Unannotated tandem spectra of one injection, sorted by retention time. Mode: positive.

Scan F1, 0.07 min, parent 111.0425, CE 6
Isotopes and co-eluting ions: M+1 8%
110.059=0.019
111.042=1.000
111.079=0.066
111.102=0.011

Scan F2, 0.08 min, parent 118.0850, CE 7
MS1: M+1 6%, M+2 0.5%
101.016=0.030
118.085=1.000

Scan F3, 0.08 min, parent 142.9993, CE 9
111.040=0.431
126.017=1.000
126.048=0.057
127.020=0.493
127.072=0.457
142.996=0.433

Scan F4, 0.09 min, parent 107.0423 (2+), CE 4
107.045=0.989
109.074=0.184
111.043=1.000

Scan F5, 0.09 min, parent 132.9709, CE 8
103.028=0.278
103.053=0.806
105.067=1.000
106.062=0.272
114.945=0.346
117.990=0.953

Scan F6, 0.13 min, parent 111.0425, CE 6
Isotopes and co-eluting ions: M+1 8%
110.848=0.020
111.042=1.000
111.079=0.124
111.110=0.014

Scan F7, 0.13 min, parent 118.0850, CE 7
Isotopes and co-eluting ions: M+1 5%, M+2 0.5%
101.017=0.026
118.085=1.000

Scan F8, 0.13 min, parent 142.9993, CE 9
100.955=0.500
101.960=0.270
102.960=0.112
124.932=0.216
127.020=1.000

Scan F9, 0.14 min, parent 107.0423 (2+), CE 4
109.049=0.185
109.074=0.635
111.040=1.000

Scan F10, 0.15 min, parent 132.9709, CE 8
101.086=0.239
106.026=0.721
106.062=1.000
113.965=0.670
116.993=0.689

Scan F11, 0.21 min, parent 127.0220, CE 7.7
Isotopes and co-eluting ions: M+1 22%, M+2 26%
100.955=0.294
109.064=0.136
111.043=0.188
127.022=1.000

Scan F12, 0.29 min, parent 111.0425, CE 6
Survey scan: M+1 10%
111.043=1.000
111.078=0.049
111.099=0.011

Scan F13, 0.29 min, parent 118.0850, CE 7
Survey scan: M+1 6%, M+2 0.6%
116.992=0.008
118.085=1.000
118.126=0.006

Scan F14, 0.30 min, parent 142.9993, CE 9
100.950=0.959
101.016=0.602
101.034=0.625
103.953=0.358
112.968=1.000

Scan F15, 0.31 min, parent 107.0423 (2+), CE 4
109.027=0.919
109.074=1.000
109.100=0.800

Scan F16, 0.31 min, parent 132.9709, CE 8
100.953=0.126
103.035=0.097
103.953=0.440
107.047=0.662
115.052=0.507
115.960=1.000
132.972=0.555

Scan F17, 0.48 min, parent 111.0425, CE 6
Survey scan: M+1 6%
111.006=0.006
111.042=1.000
111.078=0.064

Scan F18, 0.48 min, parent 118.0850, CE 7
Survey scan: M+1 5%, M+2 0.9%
118.085=1.000

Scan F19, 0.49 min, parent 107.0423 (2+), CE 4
108.958=0.444
109.071=1.000

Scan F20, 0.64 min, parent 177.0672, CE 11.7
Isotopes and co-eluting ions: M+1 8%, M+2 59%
101.016=0.636
102.011=0.040
112.964=0.061
117.989=0.174
118.989=0.111
119.026=1.000
119.984=0.049
120.029=0.119
121.022=0.335
121.062=0.051
147.041=0.044
149.040=0.045
160.074=0.069
177.066=0.090

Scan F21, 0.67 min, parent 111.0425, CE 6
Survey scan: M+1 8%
110.051=0.012
111.042=1.000
111.078=0.072

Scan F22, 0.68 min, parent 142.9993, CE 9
100.035=0.467
100.953=1.000
110.952=0.856
111.040=0.753
116.050=0.203
125.092=0.629
126.013=0.818
127.020=0.250
142.996=0.486

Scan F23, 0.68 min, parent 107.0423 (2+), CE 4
107.045=0.734
109.026=1.000

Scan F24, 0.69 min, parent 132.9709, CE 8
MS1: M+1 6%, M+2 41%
102.013=1.000
105.067=0.159
113.962=0.805

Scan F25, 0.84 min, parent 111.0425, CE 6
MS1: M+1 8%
111.042=1.000
111.078=0.149
111.359=0.012

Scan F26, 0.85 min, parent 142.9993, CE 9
102.012=0.712
102.087=1.000
111.985=0.643
115.937=0.440
116.993=0.663
126.020=0.441
127.020=0.365

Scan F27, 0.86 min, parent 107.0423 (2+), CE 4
109.063=0.688
111.040=1.000

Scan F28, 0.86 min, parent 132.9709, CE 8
100.955=1.000
105.954=0.489
106.026=0.129
107.044=0.544
114.129=0.302
114.946=0.364
114.979=0.441
116.989=0.071
132.972=0.566

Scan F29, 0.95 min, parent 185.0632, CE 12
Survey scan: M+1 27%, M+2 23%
127.022=1.000
128.023=0.200
129.020=0.041

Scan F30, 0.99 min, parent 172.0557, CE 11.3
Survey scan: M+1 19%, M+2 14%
100.956=0.048
112.967=0.072
113.962=0.156
114.015=1.000
114.947=0.095
115.016=0.123
116.012=0.062
116.993=0.044
126.968=0.059
128.998=0.072
130.977=0.175
139.985=0.063

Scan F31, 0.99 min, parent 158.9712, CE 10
100.029=0.152
100.931=0.149
100.967=0.049
101.025=0.265
101.983=0.042
112.964=0.049
113.962=0.056
113.984=0.047
114.982=1.000
115.978=0.105
116.994=0.053
118.991=0.079
127.021=0.087
141.038=0.106
142.033=0.053
142.047=0.060
158.970=0.065

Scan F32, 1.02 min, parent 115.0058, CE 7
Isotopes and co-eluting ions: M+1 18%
100.021=0.441
108.922=0.079
115.005=1.000

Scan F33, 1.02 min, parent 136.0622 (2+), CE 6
107.040=0.996
108.041=0.116
116.995=1.000
117.993=0.260
118.991=0.922
138.055=0.234

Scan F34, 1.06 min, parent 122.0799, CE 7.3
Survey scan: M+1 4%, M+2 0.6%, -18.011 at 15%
104.068=0.270
104.301=0.013
122.080=1.000

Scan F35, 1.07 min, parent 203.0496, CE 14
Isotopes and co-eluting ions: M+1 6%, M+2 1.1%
144.061=0.365
146.082=0.103
203.049=1.000

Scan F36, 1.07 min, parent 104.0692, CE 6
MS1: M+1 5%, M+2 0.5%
104.069=1.000

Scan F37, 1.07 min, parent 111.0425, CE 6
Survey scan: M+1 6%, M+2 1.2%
111.042=1.000
111.080=0.017
111.280=0.011

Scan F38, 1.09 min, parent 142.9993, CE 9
112.110=1.000

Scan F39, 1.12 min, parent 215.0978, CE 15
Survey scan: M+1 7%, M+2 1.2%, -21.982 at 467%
111.051=0.006
123.048=0.008
138.933=0.009
144.062=0.038
146.129=0.006
215.097=1.000

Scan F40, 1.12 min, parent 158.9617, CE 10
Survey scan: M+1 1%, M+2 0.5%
158.961=1.000

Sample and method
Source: Homo sapiens
MS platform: Agilent 6550 QTOF
Material: follicular fluid
Method: RPLC positive mode
Run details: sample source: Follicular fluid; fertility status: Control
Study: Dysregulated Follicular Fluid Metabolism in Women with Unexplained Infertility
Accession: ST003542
